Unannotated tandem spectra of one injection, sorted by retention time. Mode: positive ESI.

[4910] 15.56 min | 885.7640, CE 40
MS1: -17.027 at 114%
strong (>30%): 67.055 69.071 78.093 79.055 81.071 88.112 91.055 95.086 144.985 145.050 145.081 200.150 220.143 410.845 456.740 609.458 704.827 710.143

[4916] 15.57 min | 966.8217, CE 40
strong (>30%): 88.113

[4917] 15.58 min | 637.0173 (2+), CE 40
strong (>30%): 102.092 123.117 283.262 311.294 340.320 368.351 637.017
medium (5-30%): 95.086 128.107 145.049 202.107 284.266 312.297 341.323 369.355 823.600 824.605 851.633 852.632
weak (<5%): 99.044 103.095 284.185

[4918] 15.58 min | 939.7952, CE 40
strong (>30%): 88.113
medium (5-30%): 89.116
weak (<5%): 160.827 228.109 262.253 263.256 279.993 661.062 787.936 932.181

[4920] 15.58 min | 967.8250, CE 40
strong (>30%): 88.113
medium (5-30%): 89.116

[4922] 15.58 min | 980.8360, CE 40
strong (>30%): 102.128
medium (5-30%): 85.102

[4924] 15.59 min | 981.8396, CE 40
strong (>30%): 102.128
medium (5-30%): 85.102 103.131

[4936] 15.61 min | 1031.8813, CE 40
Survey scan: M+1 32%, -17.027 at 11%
strong (>30%): 102.128
medium (5-30%): 85.102 103.131

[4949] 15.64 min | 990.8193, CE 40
strong (>30%): 88.113

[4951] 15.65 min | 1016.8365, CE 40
strong (>30%): 88.113

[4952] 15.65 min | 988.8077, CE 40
strong (>30%): 74.097 81.071 88.113 196.089 331.656 579.055 640.061
medium (5-30%): 283.092 642.279

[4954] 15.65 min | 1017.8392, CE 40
strong (>30%): 88.113
medium (5-30%): 89.116

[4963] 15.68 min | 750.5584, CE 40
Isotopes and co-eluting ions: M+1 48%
strong (>30%): 88.113

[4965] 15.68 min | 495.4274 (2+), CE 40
strong (>30%): 102.092 283.262 311.294 495.427
medium (5-30%): 81.070 84.081 95.086 123.117 340.320 368.351 540.424 568.455
weak (<5%): 69.071 71.086 79.055 85.102 128.107 284.266 312.297 341.324 369.354 679.558

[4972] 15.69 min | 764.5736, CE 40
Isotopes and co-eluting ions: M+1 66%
strong (>30%): 102.128
medium (5-30%): 60.082
weak (<5%): 88.112

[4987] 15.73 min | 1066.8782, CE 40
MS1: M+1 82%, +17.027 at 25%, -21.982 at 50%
strong (>30%): 88.113

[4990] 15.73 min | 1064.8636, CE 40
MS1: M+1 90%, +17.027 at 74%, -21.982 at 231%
strong (>30%): 88.112 413.842 707.485 795.936

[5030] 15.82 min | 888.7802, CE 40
strong (>30%): 62.972 74.097 88.113 95.085 123.117 228.762 264.267 608.599 723.448

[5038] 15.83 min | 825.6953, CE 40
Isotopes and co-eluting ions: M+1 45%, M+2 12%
strong (>30%): 825.691
medium (5-30%): 59.061 61.006 67.055 69.071 81.070 95.086 138.078 150.852 183.099 188.842 255.907 550.480 597.469 783.625

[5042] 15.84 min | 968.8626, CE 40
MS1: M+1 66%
strong (>30%): 88.113

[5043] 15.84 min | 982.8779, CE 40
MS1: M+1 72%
strong (>30%): 102.128
medium (5-30%): 85.102

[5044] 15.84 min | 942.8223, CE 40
strong (>30%): 88.113

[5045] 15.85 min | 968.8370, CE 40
strong (>30%): 88.113

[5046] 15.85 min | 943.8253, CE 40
strong (>30%): 88.113
medium (5-30%): 89.116

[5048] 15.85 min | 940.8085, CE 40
strong (>30%): 264.268
medium (5-30%): 67.055 612.612 862.436

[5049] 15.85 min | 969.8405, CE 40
strong (>30%): 88.113
medium (5-30%): 89.116

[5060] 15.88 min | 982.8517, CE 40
strong (>30%): 102.128
medium (5-30%): 85.102

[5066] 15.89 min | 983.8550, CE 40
strong (>30%): 102.128
medium (5-30%): 85.102 103.131

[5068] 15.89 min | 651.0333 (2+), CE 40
strong (>30%): 102.092 123.117 311.294 368.351 651.032
medium (5-30%): 91.055 93.070 95.086 96.580 105.070 117.070 131.086 145.049 202.107 312.297 369.355 851.630 852.635
weak (<5%): 102.128 109.102 119.085 124.120

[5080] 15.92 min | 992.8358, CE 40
strong (>30%): 88.113

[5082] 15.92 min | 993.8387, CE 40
strong (>30%): 88.113
medium (5-30%): 89.116

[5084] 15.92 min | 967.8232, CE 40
strong (>30%): 88.113
medium (5-30%): 89.116

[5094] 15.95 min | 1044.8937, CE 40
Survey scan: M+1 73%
strong (>30%): 88.113

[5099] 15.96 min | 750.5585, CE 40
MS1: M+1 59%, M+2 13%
strong (>30%): 88.113

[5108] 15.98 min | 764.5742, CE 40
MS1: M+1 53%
strong (>30%): 102.128
medium (5-30%): 60.082
weak (<5%): 88.113

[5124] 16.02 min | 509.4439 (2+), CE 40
strong (>30%): 102.092 311.294 368.352 509.442
medium (5-30%): 81.070 84.081 88.112 95.086 123.117 312.297 568.456
weak (<5%): 71.086 83.086 85.102 103.095 128.107 367.304 369.353 394.368 569.450 707.586 708.598

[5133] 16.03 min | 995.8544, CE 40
strong (>30%): 88.113
medium (5-30%): 89.116
weak (<5%): 102.128

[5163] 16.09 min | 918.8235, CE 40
strong (>30%): 88.113

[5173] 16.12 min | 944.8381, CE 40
strong (>30%): 88.113

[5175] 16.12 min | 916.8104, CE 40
strong (>30%): 82.960 127.094 154.102 179.144 238.049 401.197 547.634 566.092 592.029

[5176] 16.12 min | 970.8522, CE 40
strong (>30%): 88.113

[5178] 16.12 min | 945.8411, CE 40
strong (>30%): 88.113
medium (5-30%): 89.116

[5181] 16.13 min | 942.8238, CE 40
strong (>30%): 67.055 69.071 74.097 81.070 86.097 88.113 93.070 95.086 264.268 301.345 627.809

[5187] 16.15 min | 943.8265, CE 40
strong (>30%): 67.055 71.013 81.070 82.065 86.097 88.112 95.086 264.269 299.724 357.058 694.075 720.107

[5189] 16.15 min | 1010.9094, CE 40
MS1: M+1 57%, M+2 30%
strong (>30%): 102.128
medium (5-30%): 85.102
weak (<5%): 184.073

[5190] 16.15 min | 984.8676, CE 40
strong (>30%): 102.128
medium (5-30%): 85.102
weak (<5%): 74.097

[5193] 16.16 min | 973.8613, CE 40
strong (>30%): 88.113
medium (5-30%): 89.116 116.107
weak (<5%): 90.092

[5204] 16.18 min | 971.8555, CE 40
strong (>30%): 88.113
medium (5-30%): 89.116
weak (<5%): 71.086

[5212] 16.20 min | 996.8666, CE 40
strong (>30%): 88.113
weak (<5%): 71.086 89.116

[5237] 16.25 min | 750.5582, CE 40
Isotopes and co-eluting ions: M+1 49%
strong (>30%): 88.113

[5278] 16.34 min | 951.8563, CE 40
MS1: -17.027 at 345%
strong (>30%): 67.055 69.071 81.071 88.113 91.055 93.070 95.086 97.101 116.107 606.552 699.829 828.921
medium (5-30%): 79.055 83.086 226.014 252.794 279.111 333.781 407.981 450.349 622.594 856.861

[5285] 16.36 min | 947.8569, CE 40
strong (>30%): 88.113
medium (5-30%): 89.116

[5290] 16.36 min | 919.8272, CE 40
strong (>30%): 67.131 90.804 96.183 96.588 157.175 167.363 180.502 184.268 268.039 344.850

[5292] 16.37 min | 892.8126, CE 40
strong (>30%): 67.055 74.097 78.942 81.070 131.023 200.851 210.971 410.871

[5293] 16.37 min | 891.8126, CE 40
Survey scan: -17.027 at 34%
strong (>30%): 67.055 81.070 83.086 95.086 169.216 392.194 592.541 659.636 836.195

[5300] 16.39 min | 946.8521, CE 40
strong (>30%): 88.113

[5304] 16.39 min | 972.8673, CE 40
strong (>30%): 88.113

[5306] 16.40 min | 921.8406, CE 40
strong (>30%): 88.113
medium (5-30%): 89.116

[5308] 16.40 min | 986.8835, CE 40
strong (>30%): 102.128
medium (5-30%): 85.102

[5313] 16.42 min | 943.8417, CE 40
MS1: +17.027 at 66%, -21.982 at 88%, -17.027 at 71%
strong (>30%): 67.055 69.071 79.055 81.070 88.112 91.055 95.086 102.128 116.884 264.068 646.584
medium (5-30%): 66.970

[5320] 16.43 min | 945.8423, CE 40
strong (>30%): 72.890 85.045 88.112 95.110 158.020 167.819 303.806 328.875 597.351 608.886

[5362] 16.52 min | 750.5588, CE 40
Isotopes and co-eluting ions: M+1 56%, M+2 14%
strong (>30%): 88.113

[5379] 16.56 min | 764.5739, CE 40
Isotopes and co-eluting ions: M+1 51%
strong (>30%): 102.128
medium (5-30%): 60.082

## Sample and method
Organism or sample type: Mus musculus
Instrument: Thermo Q Exactive Plus Orbitrap
Study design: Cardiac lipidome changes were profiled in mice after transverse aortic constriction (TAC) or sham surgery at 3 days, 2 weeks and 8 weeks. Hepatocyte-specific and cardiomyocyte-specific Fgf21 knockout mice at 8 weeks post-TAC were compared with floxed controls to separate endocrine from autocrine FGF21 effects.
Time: 2 weeks post-surgery
Genotype: Fgf21 floxed control (wild type)
Method: positive ion mode, reversed phase C18
Material: heart
Treatment: transverse aortic constriction
Study: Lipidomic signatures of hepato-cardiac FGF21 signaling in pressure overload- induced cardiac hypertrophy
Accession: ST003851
